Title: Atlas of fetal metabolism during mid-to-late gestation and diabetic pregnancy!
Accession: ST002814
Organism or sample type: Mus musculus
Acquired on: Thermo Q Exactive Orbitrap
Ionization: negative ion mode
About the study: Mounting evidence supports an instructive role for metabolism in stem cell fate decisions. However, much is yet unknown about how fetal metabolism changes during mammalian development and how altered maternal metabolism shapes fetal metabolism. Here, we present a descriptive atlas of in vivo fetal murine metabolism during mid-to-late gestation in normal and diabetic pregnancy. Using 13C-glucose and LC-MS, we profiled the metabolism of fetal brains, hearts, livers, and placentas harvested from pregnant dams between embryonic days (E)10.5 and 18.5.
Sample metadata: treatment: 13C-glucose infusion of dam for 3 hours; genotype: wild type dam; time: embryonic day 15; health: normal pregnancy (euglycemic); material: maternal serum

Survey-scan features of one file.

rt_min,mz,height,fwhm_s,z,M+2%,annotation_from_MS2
9.05,135.0193,6.3e6,25,-,-,
9.05,115.0021,4.1e6,25,1,8,
9.05,133.0287,6.4e5,16,-,-,
9.10,132.9718,6.1e5,22,-,-,
9.10,132.9965,5.9e5,22,-,-,
9.15,133.0300,5.0e5,25,-,-,
9.20,411.0280,6.4e5,47,-,-,
9.31,207.0133,3.2e6,22,1,-,
9.36,135.0282,4.7e6,28,1,1,
9.42,389.0585,1.2e7,24,1,3,
9.42,425.0787,6.8e5,16,-,-,
9.47,123.0415,9.1e6,9,-,-,
9.47,353.0092,2.9e6,24,1,-,
9.52,176.0002,1.1e6,21,-,-,
9.52,291.1564,6.9e5,24,-,-,
9.57,291.0935,2.8e7,15,1,63,
9.57,291.0988,9.8e6,27,1,-,
9.57,291.1035,4.6e6,21,1,-,
9.57,123.5432,3.4e6,12,-,-,
9.57,164.0100,1.8e6,27,-,-,
9.57,583.2038,1.4e6,15,-,-,
9.57,313.0637,1.3e6,46,1,-,
9.57,627.0867,1.1e6,27,1,-,
9.57,86.0231,6.9e5,21,1,-,
9.57,621.1168,6.7e5,24,1,-,
9.57,173.0552,5.2e5,24,-,-,
9.57,145.0251,5.0e5,21,-,-,
9.62,291.0822,1.0e9,27,1,2,
9.62,145.0365,1.5e8,24,1,-,
9.62,583.1703,4.3e7,24,1,5,C20H31N4O16-
9.62,123.0416,3.5e7,21,1,-,
9.62,145.5381,1.6e7,24,1,-,
9.62,187.0709,3.8e6,24,1,-,
9.62,203.0659,3.4e6,24,1,-,
9.62,72.7706,2.9e6,27,-,-,
9.62,273.0722,1.6e6,27,-,-,
9.62,114.0543,1.6e6,12,-,-,
9.62,272.0645,1.6e6,21,-,-,
9.62,247.0923,1.5e6,27,1,-,
9.62,101.0466,1.3e6,24,-,-,
9.62,173.0915,9.4e5,24,-,-,
9.62,201.0865,9.0e5,24,1,-,
9.62,292.0331,8.6e5,27,-,-,
9.62,116.0337,7.3e5,24,-,-,
9.62,230.9955,7.2e5,24,-,-,
9.62,132.0285,6.9e5,24,-,-,
9.62,158.0443,6.4e5,24,-,-,
9.62,231.0608,6.2e5,24,-,-,
9.62,277.0669,5.1e5,24,-,-,
9.62,215.0661,4.9e5,30,-,-,
9.67,143.0810,5.3e6,24,1,21,
9.67,291.1141,2.0e6,24,-,-,
9.67,145.5351,8.0e5,27,-,-,
9.67,88.0384,6.5e5,18,-,-,
9.67,720.0507,5.4e5,30,1,-,
9.67,222.4830,4.7e5,30,-,-,
9.72,291.0232,3.1e6,24,-,-,
9.72,427.9633,1.6e6,43,-,-,
9.72,291.0556,1.5e6,21,-,-,
9.72,145.0551,1.4e6,21,-,-,
9.72,292.1388,8.3e5,27,-,-,
9.72,145.0191,6.4e5,24,-,-,
9.72,100.0388,5.4e5,24,-,-,
9.81,343.9934,8.8e5,40,-,-,
9.87,291.0374,7.4e5,43,-,-,
9.97,209.0288,1.1e6,22,1,-,
9.97,165.0389,5.4e5,19,1,-,
10.02,291.1406,1.8e6,26,-,-,
10.02,96.9680,1.7e6,29,-,-,
10.08,254.9806,5.5e6,26,1,4,
10.08,290.9555,1.4e6,37,-,-,
10.08,605.1539,8.2e5,37,1,7,
10.13,88.9864,6.3e5,22,-,-,
10.24,389.0492,3.9e7,25,1,4,
10.29,96.9585,2.5e7,16,-,-,
10.34,194.9260,3.4e7,19,1,9,
10.34,216.9080,1.3e6,28,-,-,
10.34,98.9543,1.3e6,19,-,-,
10.34,195.9255,4.8e5,19,-,-,
10.39,508.9970,5.4e5,28,1,-,
10.45,173.0077,5.5e6,22,-,-,
10.45,129.0177,1.8e6,19,-,-,
10.45,174.0110,1.6e6,22,-,-,
10.45,96.9683,1.3e6,13,-,-,
10.45,175.0145,9.5e5,22,-,-,
10.45,130.0211,5.1e5,22,-,-,
10.60,288.9861,1.5e6,19,1,19,
10.60,190.9473,5.8e5,25,-,-,
10.66,191.0182,8.1e7,25,-,-,
10.66,192.0216,2.3e7,25,-,-,
10.66,193.0248,1.5e7,25,-,-,
10.66,194.0283,5.1e6,25,-,-,
10.66,111.0072,2.5e6,25,1,10,
10.66,195.0318,1.3e6,25,1,2,
10.66,294.9921,6.1e5,28,1,16,
10.66,112.0105,6.1e5,19,-,-,
10.71,190.9904,7.4e5,25,-,-,
11.14,605.1536,5.8e5,30,1,6,C20H30N4NaO16-
11.19,389.0589,7.5e5,36,1,3,
11.19,583.1716,5.7e5,26,1,6,
11.24,313.0641,1.1e6,39,1,2,
11.87,145.0966,8.9e6,10,1,1,
11.93,313.1846,8.2e5,20,1,-,
11.93,185.0892,7.3e5,27,1,-,
11.93,265.0560,6.3e5,27,1,-,
12.04,94.9790,1.6e6,38,-,-,
12.43,173.1029,8.2e6,23,1,1,
12.43,94.9790,1.5e6,27,-,-,
12.43,195.0849,9.3e5,34,1,1,
12.43,131.0810,6.1e5,23,1,-,
12.43,369.1965,5.3e5,23,1,3,C12H26N8NaO4-
12.43,347.2147,4.8e5,20,1,-,C12H27N8O4-
12.82,187.1186,8.8e5,27,1,-,
12.88,112.9357,1.8e6,24,-,-,
13.51,166.0528,1.0e6,262,-,-,
13.69,238.8906,6.9e5,28,-,-,
13.87,318.8567,5.4e5,28,-,-,
14.63,172.9565,6.8e5,91,-,-,
14.74,166.0529,1.0e6,38,-,-,
14.85,172.9565,7.1e5,17,-,-,
15.79,94.9915,5.0e5,94,-,-,
16.14,665.7757,5.4e5,26,-,-,
16.14,579.8074,4.7e5,30,-,-,
16.25,96.9866,1.2e6,13,-,-,
16.25,122.9501,7.0e5,20,-,-,
16.25,188.9109,5.3e5,16,-,-,
16.25,100.9724,5.1e5,16,-,-,
16.30,718.7579,8.2e5,26,-,-,
16.30,930.6858,6.9e5,26,1,-,
16.30,123.0019,6.9e5,26,-,-,
16.30,122.9609,5.0e5,23,-,-,
16.30,101.0107,5.0e5,29,-,-,
16.36,188.9378,7.7e7,23,1,1,
16.36,122.9659,7.3e7,29,1,1,
16.36,228.9306,6.5e7,23,1,1,
16.36,294.9023,3.5e7,20,1,1,
16.36,166.9558,2.7e7,29,1,1,
16.36,334.8948,2.7e7,20,1,2,
16.36,400.8661,2.4e7,20,1,2,
16.36,206.9485,2.0e7,23,1,1,
16.36,162.9585,1.9e7,23,1,1,
16.36,184.9664,1.8e7,29,1,1,
16.36,140.9765,1.7e7,29,1,1,
16.36,312.9129,9.0e6,20,1,2,
16.36,440.8585,7.4e6,20,1,2,
16.36,272.9207,6.6e6,23,1,2,
16.36,347.8842,6.4e6,20,1,-,
16.36,367.8804,4.8e6,20,1,-,
16.36,171.9588,4.8e6,23,1,-,
16.36,506.8296,4.2e6,20,1,3,
16.36,612.7937,3.3e6,20,1,4,
16.36,145.9819,2.0e6,29,-,-,
16.36,277.9235,2.0e6,20,-,-,
16.36,378.8843,1.8e6,20,1,-,
16.36,546.8222,1.7e6,20,1,-,
16.36,484.8480,1.6e6,20,1,-,
16.36,824.7219,1.5e6,26,1,-,
16.36,268.9233,1.5e6,23,-,-,
16.36,237.9309,1.1e6,20,-,-,
16.36,80.0102,1.1e6,32,-,-,
16.36,356.9025,9.8e5,23,-,-,
16.36,314.8987,8.5e5,16,-,-,
16.36,246.9413,7.9e5,20,-,-,
16.36,100.9947,6.4e5,20,-,-,
16.36,559.8117,6.2e5,30,-,-,
16.36,343.8948,6.0e5,20,-,-,
16.36,368.3821,5.0e5,20,2,-,
16.36,348.3860,4.8e5,20,2,-,
16.41,100.9840,4.4e7,19,1,1,
16.41,144.9738,8.3e6,36,1,2,
16.41,100.0000,9.3e5,29,-,-,
16.41,122.9511,8.7e5,29,-,-,
16.41,122.9798,7.6e5,26,-,-,
16.41,188.9083,7.4e5,29,-,-,
16.41,82.9731,7.1e5,36,-,-,
16.41,228.8905,5.4e5,29,-,-,
16.41,188.9467,5.3e5,23,-,-,
16.41,187.9538,5.1e5,23,1,-,
16.47,456.8325,2.7e6,16,-,-,
16.47,355.8713,2.2e6,13,1,-,
16.47,522.8036,1.9e6,16,-,-,
16.47,408.8531,1.7e6,16,-,-,
16.47,375.8674,1.6e6,13,-,-,
16.47,628.7678,1.2e6,13,-,-,
16.47,562.7959,9.4e5,13,-,-,
16.47,122.9291,7.2e5,29,-,-,
16.47,188.8677,5.7e5,23,-,-,
16.47,100.9574,5.4e5,19,-,-,
16.47,840.6956,4.8e5,13,-,-,
16.52,310.8764,1.4e7,16,1,7,
16.52,350.8686,9.0e6,16,1,6,
16.52,416.8401,8.2e6,16,1,6,
16.52,500.8221,1.1e6,16,-,-,
16.52,394.8581,9.8e5,13,-,-,
16.52,363.8583,9.3e5,13,-,-,
16.52,372.8763,8.7e5,16,-,-,
16.52,328.8867,8.0e5,16,-,-,
16.52,644.7416,6.5e5,13,-,-,
16.52,578.7700,6.0e5,16,-,-,
16.52,100.9729,5.8e5,32,-,-,
